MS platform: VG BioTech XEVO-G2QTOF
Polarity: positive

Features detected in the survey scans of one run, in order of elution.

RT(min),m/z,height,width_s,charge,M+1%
0.80,376.814,3.2e2,1,-,-
0.80,742.661,3.1e2,1,-,-
0.80,696.690,3.1e2,1,-,-
0.80,740.671,5.1e2,1,-,-
0.80,778.643,4.0e2,1,-,-
0.81,954.540,3.1e2,2,-,-
0.81,862.631,3.0e2,1,-,-
0.81,572.744,3.5e2,1,-,-
0.81,948.557,5.6e2,2,-,-
0.81,1207.427,4.9e2,1,1,64
0.81,696.674,4.4e2,1,-,-
0.81,1164.459,2.9e2,1,1,103
0.81,276.872,7.3e2,2,-,-
0.81,1132.471,6.4e2,1,1,25
0.81,1300.384,4.7e2,1,-,-
0.81,780.627,3.8e2,1,-,-
0.81,1030.533,3.8e2,2,-,-
0.81,1115.478,3.3e2,1,1,103
0.81,1386.328,3.2e2,1,-,-
0.81,1073.498,3.1e2,1,1,56
0.82,210.882,7.0e2,2,-,-
0.82,778.638,5.8e2,1,-,-
0.82,459.775,5.7e2,2,-,-
0.82,1216.443,4.8e2,1,-,-
0.82,1081.494,4.1e2,1,-,-
0.82,1384.343,3.8e2,1,-,-
0.82,956.548,3.3e2,1,-,-
0.82,913.585,3.2e2,1,-,-
0.82,794.637,5.1e2,2,-,-
0.82,882.574,4.9e2,1,-,-
0.82,864.610,4.8e2,1,-,-
0.82,998.528,4.3e2,2,-,-
0.82,879.565,3.4e2,1,-,-
0.82,1173.430,3.3e2,1,-,-
0.82,1004.516,3.1e2,2,-,-
0.82,796.610,7.5e2,1,-,-
0.82,862.594,6.0e2,1,-,-
0.82,864.597,5.0e2,2,-,-
0.82,1300.360,4.5e2,2,-,-
0.82,293.852,4.5e2,2,-,-
0.82,882.565,4.1e2,1,-,-
0.82,1124.467,4.0e2,1,-,-
0.82,1214.411,3.9e2,1,-,-
0.82,1208.444,3.6e2,1,-,-
0.82,612.723,3.4e2,2,-,-
0.82,1216.413,6.2e2,1,-,-
0.82,778.657,4.8e2,1,-,-
0.82,1032.517,4.5e2,1,1,33
0.82,1050.515,4.2e2,1,-,-
0.82,1007.515,3.8e2,1,-,-
0.82,1039.524,3.7e2,1,-,-
0.82,1214.435,3.7e2,1,-,-
0.82,1124.484,3.4e2,1,-,-
0.82,714.654,3.3e2,1,-,-
0.82,1005.513,3.2e2,1,-,-
0.82,1343.360,3.0e2,1,-,-
0.82,1218.414,2.9e2,2,-,-
0.82,1130.458,7.6e2,2,-,-
0.82,946.561,5.7e2,2,1,44
0.82,1298.373,4.5e2,1,-,-
0.82,955.546,4.4e2,2,-,-
0.82,1040.510,4.3e2,1,1,56
0.82,1090.505,4.3e2,1,-,-
0.82,1089.474,3.9e2,2,-,-
0.82,1005.530,3.8e2,1,-,-
0.82,1258.404,3.7e2,1,1,56
0.83,963.529,5.8e2,2,-,-
0.83,1090.480,4.4e2,2,1,49
0.83,1082.491,3.6e2,2,-,-
0.83,965.536,3.6e2,2,-,-
0.83,913.569,3.6e2,2,1,50
0.83,923.567,3.4e2,1,-,-
0.83,459.782,5.9e2,1,-,-
0.83,696.682,4.5e2,1,-,-
0.83,879.572,3.7e2,1,-,-
0.83,1006.505,3.7e2,2,-,-
0.83,1376.362,3.1e2,1,-,-
0.83,1132.461,6.2e2,1,1,55
0.83,966.532,4.9e2,1,-,-
0.83,997.524,4.2e2,2,-,-
0.83,461.777,3.1e2,1,-,-
0.83,1047.513,4.4e2,1,-,-
0.83,630.691,4.4e2,2,-,-
0.83,321.866,4.0e2,1,-,-
0.84,778.637,3.2e2,1,-,-
0.84,464.733,2.9e2,1,-,-
0.84,655.718,2.9e2,1,-,-
0.84,296.817,3.6e2,1,-,-
0.84,380.777,6.2e2,1,-,-
0.84,601.762,3.3e2,1,-,-
0.84,415.831,3.1e2,1,-,-
0.84,583.758,5.2e2,1,-,-
0.84,517.807,4.7e2,1,-,-
0.84,303.900,3.6e2,1,-,-
0.84,548.699,3.3e2,1,-,-
0.84,601.773,3.0e2,1,-,-
0.84,265.925,6.6e2,1,-,-
0.84,450.736,6.1e2,1,-,-
0.84,296.808,4.7e2,1,-,-
0.84,489.789,4.6e2,1,-,-
0.84,499.797,4.2e2,1,-,-
0.84,349.885,6.7e2,1,-,-
0.84,390.913,5.7e2,1,-,-
0.84,418.727,3.3e2,1,-,-
0.84,700.626,3.2e2,1,-,-
0.85,306.950,6.0e2,0,-,-
0.85,196.856,4.2e2,1,-,-
0.85,616.671,3.8e2,1,-,-
0.85,309.846,6.8e2,0,-,-
0.85,284.817,3.0e2,1,-,-
0.85,214.051,6.9e2,1,-,-
0.85,165.967,7.6e2,1,-,-
0.85,214.047,6.7e2,2,-,-
0.85,286.784,5.8e2,1,-,-
0.85,249.910,3.7e2,1,-,-
0.85,335.861,5.0e2,1,-,-
0.85,323.838,3.6e2,1,-,-
0.86,337.857,3.1e2,1,-,-
0.86,173.128,6.0e2,1,-,-
0.86,345.890,5.4e2,1,-,-
0.86,385.841,3.9e2,1,-,-
0.86,175.144,3.2e2,2,-,-
0.86,397.864,6.1e2,1,-,-
0.86,249.037,5.7e2,1,-,-
0.86,176.893,5.1e2,2,-,-
0.86,167.025,4.8e2,1,-,-
0.86,106.050,3.2e2,1,-,-
0.86,116.034,6.2e2,2,-,-
0.86,397.856,5.7e2,1,-,-
0.86,286.143,5.3e2,2,-,-
0.86,382.081,4.6e2,1,-,-
0.86,484.711,3.7e2,1,-,-
0.86,399.150,3.4e2,2,-,-
0.86,519.778,3.1e2,1,-,-
0.86,399.143,3.0e2,2,-,-
0.87,383.074,2.9e2,1,-,-
0.87,74.024,3.9e2,1,-,-
0.87,88.040,3.8e2,1,-,-
0.88,219.025,6.9e2,2,-,-
0.88,115.087,7.3e2,1,-,-
0.88,132.113,2.9e2,1,-,-
0.89,247.057,6.8e2,3,-,-
0.89,285.014,3.4e2,2,-,-
0.89,357.255,4.4e2,1,-,-
0.89,109.028,3.0e2,2,-,-
0.89,357.243,4.1e2,1,-,-
0.90,158.119,3.6e2,1,-,-
0.90,256.127,3.0e2,1,-,-
0.90,298.989,4.2e2,1,-,-
0.90,249.032,3.1e2,0,-,-
0.91,298.994,3.4e2,1,-,-
0.91,210.931,3.0e2,1,-,-
0.92,158.961,5.3e2,3,-,-
0.92,353.084,5.3e2,2,-,-
0.92,331.887,3.6e2,1,-,-
0.92,128.951,5.7e2,3,-,-
0.92,114.969,3.6e2,1,-,-
0.92,241.888,4.8e2,1,-,-
0.92,382.087,3.1e2,1,-,-
0.92,130.965,5.6e2,3,-,-
0.92,241.894,3.6e2,1,-,-
0.93,130.969,4.2e2,1,-,-
0.93,517.018,2.9e2,1,-,-
0.93,323.077,4.7e2,2,-,-
0.93,102.053,3.0e2,1,-,-
0.93,490.172,3.3e2,0,-,-
0.93,231.022,3.7e2,1,-,-
0.93,225.017,5.5e2,1,-,-
0.93,141.959,3.1e2,4,-,-
0.93,128.953,2.9e2,1,-,-
0.94,115.039,4.7e2,1,-,-
0.94,384.087,3.3e2,1,-,-
0.94,738.141,3.3e2,0,-,-
0.94,95.049,3.1e2,1,-,-
0.94,279.050,6.2e2,3,-,-
0.94,229.951,3.3e2,1,-,-
0.94,476.168,3.2e2,1,-,-
0.94,351.066,3.2e2,3,-,-
0.94,203.050,4.5e2,2,-,-
0.94,343.113,4.1e2,1,-,-
0.94,411.162,3.6e2,1,-,-
0.94,147.078,3.1e2,1,-,-
0.94,186.999,2.9e2,3,-,-
0.94,189.039,3.8e2,2,-,-
0.94,365.155,3.0e2,1,-,-
0.94,69.034,5.6e2,2,-,-
0.94,346.234,5.0e2,2,-,-
0.94,163.061,4.9e2,2,-,-
0.94,144.131,4.5e2,1,-,-
0.94,307.085,3.7e2,1,-,-
0.94,410.007,3.2e2,1,-,-
0.94,187.110,3.0e2,1,-,-
0.95,494.009,3.8e2,1,-,-
0.95,365.162,3.1e2,2,-,-
0.95,147.071,7.5e2,2,-,-
0.95,294.002,6.2e2,2,-,-
0.95,144.102,5.1e2,2,-,-
0.95,426.161,4.9e2,2,-,-
0.95,576.105,4.5e2,1,-,-
0.95,303.063,4.0e2,1,-,-
